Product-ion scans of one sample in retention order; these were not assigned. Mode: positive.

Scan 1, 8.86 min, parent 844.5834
Major (> 20 %): 844.582
Moderate (5–20 %): 841.576, 842.099, 841.239, 842.590, 842.251, 841.903
Minor (≤ 5 %): 822.920, 822.567, 823.247, 822.237, 117.096, 175.135, 419.243

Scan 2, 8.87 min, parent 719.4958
Major (> 20 %): 719.499
Moderate (5–20 %): 717.513, 536.501, 698.547, 419.253, 717.014
Minor (≤ 5 %): 361.230, 716.486, 279.231, 191.185, 264.266, 252.265, 699.563, 265.268

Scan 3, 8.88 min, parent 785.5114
Major (> 20 %): 785.516
Moderate (5–20 %): 783.537, 783.031
Minor (≤ 5 %): 762.510, 87.043, 719.516, 763.008, 763.511, 226.953, 764.179, 783.199, 733.493, 763.844, 782.526

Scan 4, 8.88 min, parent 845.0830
Major (> 20 %): 845.082
Moderate (5–20 %): 842.599, 843.580, 841.572, 842.097
Minor (≤ 5 %): 841.911, 843.101, 841.249, 842.254, 822.562, 822.233, 840.905, 719.529, 99.080

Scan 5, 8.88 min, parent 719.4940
Major (> 20 %): 719.498
Moderate (5–20 %): 419.257, 717.527, 717.006
Minor (≤ 5 %): 99.080, 345.235, 716.549, 82.035, 215.154, 715.502, 420.257, 235.156, 224.175, 621.421

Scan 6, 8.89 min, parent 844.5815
Major (> 20 %): 844.583
Moderate (5–20 %): 841.581, 842.602, 841.914
Minor (≤ 5 %): 842.107, 795.550, 841.240, 822.904, 840.908, 842.254, 101.096, 842.903, 822.248, 840.579

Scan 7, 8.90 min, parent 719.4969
Major (> 20 %): 719.496
Moderate (5–20 %): 717.520, 419.250, 716.552
Minor (≤ 5 %): 716.504, 345.236, 226.953, 157.123, 717.021, 358.294, 529.331, 654.038, 388.216, 314.152

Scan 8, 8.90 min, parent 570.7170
Major (> 20 %): 570.721
Moderate (5–20 %): 457.320, 415.314, 226.956
Minor (≤ 5 %): 261.143, 117.092, 81.032, 552.513, 186.123, 568.364, 567.587, 525.317, 259.130, 553.505

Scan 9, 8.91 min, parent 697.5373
Major (> 20 %): 697.540, 414.299, 695.512
Moderate (5–20 %): 415.307, 226.951, 185.135, 323.251
Minor (≤ 5 %): 201.161, 235.159, 321.254, 694.560, 416.304, 339.269, 545.413

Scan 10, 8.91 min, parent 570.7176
Major (> 20 %): 570.721
Moderate (5–20 %): 415.320
Minor (≤ 5 %): 184.889, 568.568, 552.499, 319.185, 312.309, 298.294, 268.203, 337.109, 279.189, 567.641, 558.116, 237.141

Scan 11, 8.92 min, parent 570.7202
Major (> 20 %): 570.719
Minor (≤ 5 %): 226.948, 81.031, 568.560, 157.096, 273.170, 117.090, 283.297, 541.511, 278.175, 415.318, 507.148, 328.357, 186.126

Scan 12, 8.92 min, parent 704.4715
Major (> 20 %): 704.471
Moderate (5–20 %): 702.498, 430.922, 365.136, 701.487, 701.981, 701.517, 702.545
Minor (≤ 5 %): 235.158, 366.140, 362.924, 157.119, 702.443, 701.443

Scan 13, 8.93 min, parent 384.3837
Major (> 20 %): 384.386
Moderate (5–20 %): 366.369, 282.283, 293.911, 198.181, 107.970, 94.075, 216.925, 382.428, 98.096, 111.118, 114.095, 233.915, 83.074

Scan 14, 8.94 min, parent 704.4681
Major (> 20 %): 704.470
Moderate (5–20 %): 226.952, 702.483, 701.491, 701.990
Minor (≤ 5 %): 430.916, 365.136, 681.959, 682.969, 99.077, 682.475, 686.128, 81.031, 233.186

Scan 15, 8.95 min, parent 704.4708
Major (> 20 %): 704.467
Moderate (5–20 %): 702.496, 365.138, 701.989, 226.953, 417.227
Minor (≤ 5 %): 669.425, 701.471, 681.966, 419.254, 701.516, 430.914, 669.477, 158.964

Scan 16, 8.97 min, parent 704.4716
Major (> 20 %): 704.472
Moderate (5–20 %): 226.954, 365.137, 540.536, 702.520, 701.497, 523.531, 681.976, 362.914, 701.991
Minor (≤ 5 %): 669.433, 702.249, 294.933, 430.909

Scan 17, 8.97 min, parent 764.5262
Major (> 20 %): 764.527
Moderate (5–20 %): 762.533, 745.188, 226.946, 761.535
Minor (≤ 5 %): 101.071, 745.512, 762.864, 693.407, 525.354, 625.405, 744.838, 337.104, 715.518

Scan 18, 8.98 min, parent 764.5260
Major (> 20 %): 764.528
Moderate (5–20 %): 762.872, 762.533
Minor (≤ 5 %): 226.950, 625.418, 761.535, 117.090, 760.528, 157.123, 717.513, 247.827, 621.412, 720.978, 697.477

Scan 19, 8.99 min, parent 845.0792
Major (> 20 %): 845.085, 843.574
Moderate (5–20 %): 842.611, 841.919, 841.578, 842.254, 841.232, 842.114
Minor (≤ 5 %): 843.119, 842.561, 815.037, 822.232, 840.906, 389.271

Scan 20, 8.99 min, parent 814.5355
Major (> 20 %): 814.535
Moderate (5–20 %): 812.562, 812.060
Minor (≤ 5 %): 791.536, 792.032, 87.045, 811.617, 811.582, 792.540, 811.545, 365.134, 117.091, 764.181, 707.464

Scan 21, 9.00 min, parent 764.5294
Major (> 20 %): 764.526
Moderate (5–20 %): 762.874, 745.507, 762.539
Minor (≤ 5 %): 226.952, 101.073, 715.490, 761.545, 762.585, 99.080, 745.178, 744.837, 101.093, 625.428

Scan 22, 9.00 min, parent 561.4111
Major (> 20 %): 561.411, 559.390, 310.310, 282.279
Moderate (5–20 %): 309.331, 559.509, 226.949, 327.337, 299.302, 559.875
Minor (≤ 5 %): 142.935, 186.122, 158.961, 559.466

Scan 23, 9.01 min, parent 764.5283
Major (> 20 %): 764.528
Minor (≤ 5 %): 762.544, 762.868, 101.070, 744.846, 760.545, 715.484, 325.218, 679.450, 625.414, 695.454, 337.108, 761.553, 467.813

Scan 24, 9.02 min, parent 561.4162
Major (> 20 %): 561.412, 282.277, 559.383, 310.310, 559.443, 559.518, 281.300
Moderate (5–20 %): 299.302, 501.389, 558.443, 167.069, 327.351, 249.157, 226.949

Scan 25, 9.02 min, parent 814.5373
Major (> 20 %): 814.538
Moderate (5–20 %): 812.060, 812.563
Minor (≤ 5 %): 791.533, 792.038, 792.539, 87.044, 811.619, 811.556, 763.018, 226.949, 287.189, 793.053, 765.500

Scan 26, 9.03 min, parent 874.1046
Major (> 20 %): 874.106
Moderate (5–20 %): 872.578, 871.620, 226.950, 871.119, 871.658, 844.583, 742.569, 117.091, 843.560, 786.547, 872.303, 822.570, 740.566

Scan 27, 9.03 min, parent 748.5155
Major (> 20 %): 745.177, 745.512, 748.518, 744.847, 745.856
Moderate (5–20 %): 746.180, 746.496, 262.251, 99.079, 744.785
Minor (≤ 5 %): 157.126, 184.889, 137.105, 677.439

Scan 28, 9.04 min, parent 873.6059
Major (> 20 %): 873.609
Moderate (5–20 %): 871.625, 740.567, 871.121, 822.566, 430.922, 226.950
Minor (≤ 5 %): 505.345, 293.169, 158.965, 447.293, 362.922, 117.093, 870.608

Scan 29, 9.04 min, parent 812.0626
Major (> 20 %): 792.038, 812.060, 791.539, 740.566, 87.044, 792.539, 741.566, 809.583, 695.470
Moderate (5–20 %): 765.203, 764.200, 341.185, 810.516, 762.510

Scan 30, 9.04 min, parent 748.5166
Major (> 20 %): 748.515, 745.177, 745.518, 744.851
Moderate (5–20 %): 745.853, 746.533, 226.950, 746.183, 745.443, 746.037, 744.483, 175.137, 725.114, 745.096

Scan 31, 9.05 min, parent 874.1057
Major (> 20 %): 874.107
Moderate (5–20 %): 872.596, 871.628, 871.133, 226.949, 872.134
Minor (≤ 5 %): 467.307, 117.090, 362.933, 822.893, 740.554, 849.563, 844.581, 158.962

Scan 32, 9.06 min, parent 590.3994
Major (> 20 %): 587.549, 588.550
Moderate (5–20 %): 590.397

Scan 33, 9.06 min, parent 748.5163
Major (> 20 %): 748.516, 745.179, 745.512, 744.842
Moderate (5–20 %): 745.840, 746.529, 584.565, 746.022
Minor (≤ 5 %): 679.452, 101.095, 744.497, 746.179, 99.081, 81.030

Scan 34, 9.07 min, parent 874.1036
Major (> 20 %): 874.105
Moderate (5–20 %): 872.604
Minor (≤ 5 %): 871.644, 226.950, 872.132, 871.566, 117.090, 438.288, 871.131, 175.130, 371.231, 872.362, 709.523, 337.096

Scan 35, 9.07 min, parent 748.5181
Major (> 20 %): 748.516, 745.175, 745.512
Moderate (5–20 %): 744.844, 745.840, 746.192, 746.539
Minor (≤ 5 %): 746.041, 164.923, 584.572, 196.141, 699.495, 133.090, 159.144

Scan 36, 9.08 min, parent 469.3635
Major (> 20 %): 469.365
Moderate (5–20 %): 466.537, 271.154, 253.870, 466.899, 467.531, 158.966, 281.136, 430.977, 87.046
Minor (≤ 5 %): 153.123, 265.970, 285.762, 466.234

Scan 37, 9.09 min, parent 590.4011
Major (> 20 %): 587.550, 590.402, 588.554
Moderate (5–20 %): 588.385, 588.890
Minor (≤ 5 %): 588.433, 587.427, 588.346, 186.124, 142.939

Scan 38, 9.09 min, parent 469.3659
Major (> 20 %): 469.371
Moderate (5–20 %): 467.541, 466.529, 467.343, 467.394, 252.878, 467.798, 397.120, 353.798
Minor (≤ 5 %): 180.972, 163.003, 177.092, 184.889, 463.168

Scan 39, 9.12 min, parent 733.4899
Major (> 20 %): 733.490
Moderate (5–20 %): 731.010, 731.523, 730.503
Minor (≤ 5 %): 215.165, 99.080, 101.072, 164.922, 566.884, 710.485, 186.122, 184.886, 226.950, 729.991

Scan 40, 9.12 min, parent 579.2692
Major (> 20 %): 164.921, 142.938
Moderate (5–20 %): 210.927, 101.070, 166.916, 577.445, 576.469, 182.929
Minor (≤ 5 %): 511.277, 577.396, 295.188, 256.186, 563.561, 211.925

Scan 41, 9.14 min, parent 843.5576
Major (> 20 %): 843.557, 841.583, 841.921
Moderate (5–20 %): 841.244, 840.910, 820.550, 841.082, 821.057, 499.374
Minor (≤ 5 %): 365.133, 232.910, 840.590, 821.557, 839.925

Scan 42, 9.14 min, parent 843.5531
Major (> 20 %): 843.558, 841.919, 841.584
Moderate (5–20 %): 820.557, 841.088, 840.904
Minor (≤ 5 %): 821.061, 841.236, 821.560, 365.135, 87.043, 499.380, 822.573, 839.580

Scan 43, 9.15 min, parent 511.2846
Major (> 20 %): 142.939
Moderate (5–20 %): 160.952
Minor (≤ 5 %): 144.931, 256.262

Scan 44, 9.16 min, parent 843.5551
Major (> 20 %): 843.556, 841.580, 841.923
Moderate (5–20 %): 841.080, 821.057, 820.555
Minor (≤ 5 %): 821.552, 87.043, 841.242, 840.276, 840.594, 840.880, 839.568, 797.542

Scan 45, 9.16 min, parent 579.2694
Major (> 20 %): 164.919
Moderate (5–20 %): 142.939, 210.925, 577.381, 511.283, 577.500, 244.164, 166.920, 576.448, 273.197, 299.160, 101.068, 576.396
Minor (≤ 5 %): 182.931

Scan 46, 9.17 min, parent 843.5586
Major (> 20 %): 843.558, 841.581
Moderate (5–20 %): 841.916, 841.080, 820.552, 821.059
Minor (≤ 5 %): 87.043, 841.242, 840.899, 840.597, 822.066, 821.544, 839.607, 839.563

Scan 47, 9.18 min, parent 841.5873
Major (> 20 %): 841.582, 820.557, 821.061, 87.044
Moderate (5–20 %): 821.557, 527.410, 791.567, 839.926, 822.060, 837.571, 417.253, 203.128, 839.562, 164.921

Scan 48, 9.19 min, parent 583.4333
Major (> 20 %): 583.431, 299.164
Moderate (5–20 %): 164.921, 580.387, 166.913, 300.170, 581.433, 559.366, 581.315, 117.090, 337.113
Minor (≤ 5 %): 150.128, 226.963, 580.350

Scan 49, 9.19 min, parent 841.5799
Major (> 20 %): 841.580, 820.554, 821.053
Moderate (5–20 %): 821.562, 527.413, 791.528, 838.593, 226.952, 798.061, 797.548, 337.107, 837.583, 839.611, 87.045

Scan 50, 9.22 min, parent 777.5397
Major (> 20 %): 777.541
Moderate (5–20 %): 775.569, 164.921, 774.514, 200.949, 774.586, 158.963
Minor (≤ 5 %): 99.083, 757.010, 774.198, 226.948, 773.522, 773.868, 773.553

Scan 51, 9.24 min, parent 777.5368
Major (> 20 %): 777.537
Moderate (5–20 %): 775.581, 773.862, 226.953, 773.506, 773.536
Minor (≤ 5 %): 774.568, 775.533, 164.919, 774.190, 545.410, 774.525, 554.871, 711.502

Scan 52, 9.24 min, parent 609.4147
Major (> 20 %): 609.416
Moderate (5–20 %): 607.480, 606.418, 607.769
Minor (≤ 5 %): 604.502, 590.054, 226.955, 355.247, 313.202, 603.401, 247.826, 537.729, 330.217, 552.506

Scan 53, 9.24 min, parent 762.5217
Major (> 20 %): 762.515
Moderate (5–20 %): 409.269, 117.093, 760.553, 447.295, 380.238, 496.832, 438.788, 438.305, 756.876, 759.559, 505.335, 679.463, 760.033

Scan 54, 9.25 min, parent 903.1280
Major (> 20 %): 903.126
Moderate (5–20 %): 901.625, 899.692, 900.655, 880.953, 226.956, 158.963, 901.148
Minor (≤ 5 %): 734.537, 880.610, 700.504, 880.282, 900.144, 899.293

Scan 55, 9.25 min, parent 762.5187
Major (> 20 %): 762.515
Moderate (5–20 %): 760.034, 737.505, 679.476, 389.260, 101.071, 157.122, 409.266, 438.295, 621.414, 759.503, 554.369, 756.868, 739.515

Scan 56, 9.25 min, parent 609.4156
Major (> 20 %): 609.415
Moderate (5–20 %): 226.953, 606.463, 327.190, 590.407
Minor (≤ 5 %): 164.925, 200.950, 81.034, 590.071, 604.546, 163.872, 337.112, 329.196, 326.164

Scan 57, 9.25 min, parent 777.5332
Major (> 20 %): 777.535
Moderate (5–20 %): 775.540, 773.874, 774.550, 773.852, 773.564, 775.046, 164.920
Minor (≤ 5 %): 774.190, 90.977, 497.368, 447.721, 200.952, 773.516

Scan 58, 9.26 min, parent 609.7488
Major (> 20 %): 609.749
Moderate (5–20 %): 186.125
Minor (≤ 5 %): 607.471, 606.451, 233.179, 545.426, 306.207, 117.089, 327.192, 429.293, 606.406, 273.186, 267.175, 252.874

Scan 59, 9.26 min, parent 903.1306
Major (> 20 %): 903.127, 901.612
Moderate (5–20 %): 900.659, 899.683, 734.533
Minor (≤ 5 %): 899.613, 901.154, 900.115, 735.539, 226.962, 880.614, 785.552, 873.600, 901.465

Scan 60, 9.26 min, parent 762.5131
Major (> 20 %): 762.513
Moderate (5–20 %): 739.514, 101.072, 760.539, 679.457, 737.504, 554.374, 760.037, 467.316, 233.177, 438.295, 758.538, 759.566, 389.257

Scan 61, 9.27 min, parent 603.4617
Major (> 20 %): 603.459, 319.187, 601.447, 320.190
Moderate (5–20 %): 317.168, 600.420, 601.539, 318.173, 117.091, 158.961
Minor (≤ 5 %): 321.194, 278.284, 285.096, 563.376

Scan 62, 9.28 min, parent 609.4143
Major (> 20 %): 609.413
Minor (≤ 5 %): 226.952, 607.489, 286.853, 607.465, 606.468, 247.828, 175.131, 322.199, 602.422, 606.434, 583.765, 200.950, 327.193

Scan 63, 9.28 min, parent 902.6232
Major (> 20 %): 902.623
Moderate (5–20 %): 900.159, 900.659
Minor (≤ 5 %): 880.612, 899.608, 873.084, 880.284, 899.680, 899.306, 898.941, 881.284, 880.951, 226.953, 899.375

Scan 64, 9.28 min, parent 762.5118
Major (> 20 %): 762.514
Moderate (5–20 %): 760.028, 101.071, 447.294, 737.497, 739.502, 759.553, 760.549, 117.088, 496.326, 363.912, 525.351, 505.336, 740.005

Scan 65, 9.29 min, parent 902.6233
Major (> 20 %): 902.625
Moderate (5–20 %): 900.647, 899.624
Minor (≤ 5 %): 900.160, 872.573, 873.084, 881.275, 899.270, 880.612, 158.962, 226.959, 899.933, 175.135, 873.585

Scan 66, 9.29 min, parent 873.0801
Major (> 20 %): 873.079
Moderate (5–20 %): 870.603, 849.578
Minor (≤ 5 %): 870.109, 850.573, 87.044, 850.077, 871.119, 870.665, 843.572, 145.088, 869.621, 820.558, 851.106

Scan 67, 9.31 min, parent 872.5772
Major (> 20 %): 872.578
Moderate (5–20 %): 870.094, 870.604, 849.573, 850.078
Minor (≤ 5 %): 850.576, 226.952, 869.611, 87.043, 869.639, 820.562, 175.134, 821.560, 827.080

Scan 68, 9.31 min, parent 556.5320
Major (> 20 %): 556.534, 538.523, 553.345, 520.513
Moderate (5–20 %): 539.530, 252.267, 554.432, 288.285, 270.273, 553.860, 284.294, 553.388, 352.897, 226.950

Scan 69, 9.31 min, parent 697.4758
Major (> 20 %): 697.482, 419.252
Moderate (5–20 %): 226.949, 323.193, 414.299, 695.518, 695.467, 630.492, 548.824, 695.589, 214.156
Minor (≤ 5 %): 403.309, 395.260, 413.276

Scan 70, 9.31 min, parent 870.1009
Major (> 20 %): 850.073, 870.092, 849.563, 87.045, 850.580, 867.605, 821.046, 226.949, 430.926
Moderate (5–20 %): 313.191, 826.573, 851.064, 365.142, 261.151

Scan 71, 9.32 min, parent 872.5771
Major (> 20 %): 872.579
Moderate (5–20 %): 870.096, 870.597, 849.575
Minor (≤ 5 %): 850.078, 850.583, 87.045, 851.087, 820.546, 226.951, 869.632, 869.676, 826.581, 255.159

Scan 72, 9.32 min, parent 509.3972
Major (> 20 %): 509.398, 142.938, 236.237, 492.478
Moderate (5–20 %): 227.141, 494.486, 493.485, 265.282, 216.916, 507.338, 506.344, 160.951, 235.733, 254.250

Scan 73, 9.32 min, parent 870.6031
Major (> 20 %): 849.570, 850.076, 870.600, 850.584, 87.046, 226.949
Moderate (5–20 %): 868.602, 827.088, 851.102, 867.587, 820.551, 843.564, 158.965, 302.204

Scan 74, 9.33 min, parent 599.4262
Major (> 20 %): 599.426, 443.349, 226.951
Moderate (5–20 %): 444.356, 158.966, 90.977, 319.185, 317.168, 532.465, 159.077, 363.926, 215.144, 362.920, 486.359

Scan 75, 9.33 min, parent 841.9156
Major (> 20 %): 841.917
Moderate (5–20 %): 840.274, 839.586, 764.200, 839.934, 226.951
Minor (≤ 5 %): 821.059, 675.484, 227.201, 838.625, 834.591, 175.133, 764.532, 764.852

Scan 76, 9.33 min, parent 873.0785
Major (> 20 %): 873.081
Moderate (5–20 %): 870.598, 870.101, 849.578
Minor (≤ 5 %): 850.078, 871.101, 850.580, 226.950, 87.045, 851.083, 821.050, 820.560, 362.924, 566.887

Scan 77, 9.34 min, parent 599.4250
Major (> 20 %): 599.431, 443.351, 226.953, 158.962, 534.484, 485.364
Moderate (5–20 %): 319.188, 486.365, 597.431, 444.349, 217.117, 362.932, 596.422, 430.911

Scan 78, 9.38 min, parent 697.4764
Major (> 20 %): 697.475, 417.236
Moderate (5–20 %): 418.236, 419.248, 564.495, 420.258, 695.536
Minor (≤ 5 %): 565.487, 226.951, 669.466, 693.450, 329.193, 694.494, 413.262

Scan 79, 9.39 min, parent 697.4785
Major (> 20 %): 697.479
Moderate (5–20 %): 417.234, 564.495, 419.250, 565.499
Minor (≤ 5 %): 695.512, 443.346, 420.260, 418.240, 226.948, 418.216, 694.543, 337.102, 694.979

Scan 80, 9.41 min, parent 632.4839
Major (> 20 %): 564.496, 629.097, 565.500, 629.766
Moderate (5–20 %): 628.754, 629.427, 629.468, 630.486, 632.477, 226.946, 629.358, 345.211
Minor (≤ 5 %): 566.512, 609.416

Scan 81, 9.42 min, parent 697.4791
Major (> 20 %): 697.483, 564.498, 417.233
Moderate (5–20 %): 414.301, 419.256, 443.353, 695.532, 226.953, 565.492, 669.513, 158.963, 301.195, 339.266, 362.916

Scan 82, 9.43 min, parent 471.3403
Major (> 20 %): 471.338
Moderate (5–20 %): 104.992, 469.294
Minor (≤ 5 %): 278.093, 427.290, 90.977, 469.434, 469.462, 135.009, 456.365, 469.255, 165.132, 457.353, 122.999

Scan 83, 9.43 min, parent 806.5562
Major (> 20 %): 806.556
Moderate (5–20 %): 804.575, 802.602, 803.612, 226.948, 804.078, 158.966, 471.348, 764.514, 783.196, 101.070, 697.494
Minor (≤ 5 %): 804.489, 803.205

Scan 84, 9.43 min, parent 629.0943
Major (> 20 %): 629.095, 627.477
Moderate (5–20 %): 564.496, 625.479, 226.949, 626.481, 565.493, 90.975, 317.178, 343.185
Minor (≤ 5 %): 305.872, 343.216, 345.196, 626.377

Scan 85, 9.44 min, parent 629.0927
Major (> 20 %): 629.093, 627.491
Moderate (5–20 %): 564.493, 226.950, 625.505, 626.508, 626.464, 343.221, 215.149, 625.446
Minor (≤ 5 %): 321.239, 627.409, 625.911, 248.167

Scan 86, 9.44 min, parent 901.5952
Major (> 20 %): 901.596
Moderate (5–20 %): 899.609, 899.280, 899.114, 878.596, 879.586, 699.486, 841.909, 158.963, 879.081
Minor (≤ 5 %): 842.239, 880.947, 880.608, 897.683

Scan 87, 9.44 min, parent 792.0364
Major (> 20 %): 792.030
Moderate (5–20 %): 789.556, 768.521, 769.035, 226.949, 788.538
Minor (≤ 5 %): 789.068, 788.573, 765.214, 788.872, 227.196, 443.321, 723.593, 168.025

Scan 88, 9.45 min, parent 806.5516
Major (> 20 %): 806.554, 802.611
Moderate (5–20 %): 226.950, 803.543, 803.600, 802.543, 783.198, 783.877, 804.573, 802.876, 783.534, 784.219
Minor (≤ 5 %): 697.478, 804.462

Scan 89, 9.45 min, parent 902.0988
Major (> 20 %): 902.101
Moderate (5–20 %): 899.617, 879.092, 899.118, 878.595, 900.113, 879.595
Minor (≤ 5 %): 700.488, 226.949, 699.502, 898.667, 697.477, 87.046, 900.281

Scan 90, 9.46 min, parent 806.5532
Major (> 20 %): 806.556
Moderate (5–20 %): 226.951, 803.620, 802.607, 803.572, 804.581, 337.114, 158.961, 764.842, 697.471, 430.908, 783.855, 498.896, 783.545

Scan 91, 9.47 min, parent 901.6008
Major (> 20 %): 901.600
Moderate (5–20 %): 899.625, 879.095, 878.592, 899.129
Minor (≤ 5 %): 879.597, 880.614, 899.282, 899.952, 697.484, 699.482, 87.045, 880.104, 850.077

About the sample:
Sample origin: Homo sapiens
Instrument: maXis
Study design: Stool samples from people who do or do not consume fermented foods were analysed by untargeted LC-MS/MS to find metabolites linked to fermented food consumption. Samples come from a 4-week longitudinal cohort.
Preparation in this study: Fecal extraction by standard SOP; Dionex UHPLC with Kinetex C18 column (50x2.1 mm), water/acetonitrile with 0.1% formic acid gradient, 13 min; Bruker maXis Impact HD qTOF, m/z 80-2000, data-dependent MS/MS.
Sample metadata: material: feces
Data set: Danone fermentation study
MassIVE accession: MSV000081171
